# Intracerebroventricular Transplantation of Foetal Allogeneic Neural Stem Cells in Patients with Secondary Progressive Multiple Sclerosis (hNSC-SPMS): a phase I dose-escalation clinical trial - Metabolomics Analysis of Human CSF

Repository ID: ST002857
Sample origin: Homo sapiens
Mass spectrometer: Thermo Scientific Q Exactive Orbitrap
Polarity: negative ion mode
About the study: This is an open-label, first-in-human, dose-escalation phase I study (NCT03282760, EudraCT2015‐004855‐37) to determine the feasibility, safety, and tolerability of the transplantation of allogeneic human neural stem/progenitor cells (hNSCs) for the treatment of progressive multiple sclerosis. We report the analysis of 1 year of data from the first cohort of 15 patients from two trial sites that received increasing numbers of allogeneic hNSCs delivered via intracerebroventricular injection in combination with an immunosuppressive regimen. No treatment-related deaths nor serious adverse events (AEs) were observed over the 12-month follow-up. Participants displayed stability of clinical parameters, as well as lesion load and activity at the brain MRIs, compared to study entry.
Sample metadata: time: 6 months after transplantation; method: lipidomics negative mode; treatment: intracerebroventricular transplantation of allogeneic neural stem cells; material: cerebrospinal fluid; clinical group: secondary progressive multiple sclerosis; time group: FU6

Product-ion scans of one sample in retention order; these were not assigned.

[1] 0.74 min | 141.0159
1. 59.012 (100)

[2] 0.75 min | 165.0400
1. 74.989 (5)
2. 91.021 (4)
3. 93.000 (8)
4. 149.008 (100)
5. 165.040 (15)

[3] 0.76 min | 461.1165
1. 89.041 (79)
2. 128.037 (4)
3. 193.150 (4)
4. 281.016 (22)
5. 282.997 (6)
6. 339.003 (9)
7. 355.037 (9)
8. 357.011 (5)
9. 371.066 (100)
10. 445.086 (7)

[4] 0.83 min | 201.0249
1. 59.012 (100)
2. 157.035 (4)
3. 159.014 (6)
4. 201.025 (13)

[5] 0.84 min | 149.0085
1. 65.013 (21)
2. 65.997 (13)
3. 70.016 (6)
4. 76.904 (5)
5. 91.029 (11)
6. 93.000 (9)
7. 107.060 (7)
8. 131.060 (9)
9. 140.142 (5)
10. 149.009 (100)

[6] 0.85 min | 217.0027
1. 59.012 (100)
2. 132.981 (3)
3. 174.992 (42)
4. 197.868 (2)
5. 217.003 (18)

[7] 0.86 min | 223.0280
1. 59.012 (3)
2. 59.966 (1)
3. 74.948 (1)
4. 74.989 (3)
5. 93.000 (3)
6. 149.009 (4)
7. 170.038 (1)
8. 206.997 (3)
9. 223.028 (100)

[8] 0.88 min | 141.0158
1. 59.012 (100)

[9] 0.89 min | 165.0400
1. 74.989 (6)
2. 91.021 (4)
3. 93.000 (7)
4. 138.055 (2)
5. 149.008 (100)
6. 165.040 (16)

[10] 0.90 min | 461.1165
1. 89.041 (73)
2. 240.178 (5)
3. 264.984 (6)
4. 281.016 (24)
5. 282.995 (5)
6. 339.002 (7)
7. 355.034 (5)
8. 371.066 (100)
9. 422.779 (5)
10. 445.086 (12)

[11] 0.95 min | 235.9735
1. 59.012 (100)
2. 88.068 (4)
3. 102.994 (4)
4. 154.179 (4)
5. 191.983 (6)

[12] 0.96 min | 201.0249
1. 59.012 (100)
2. 157.034 (5)
3. 159.014 (5)
4. 201.025 (11)
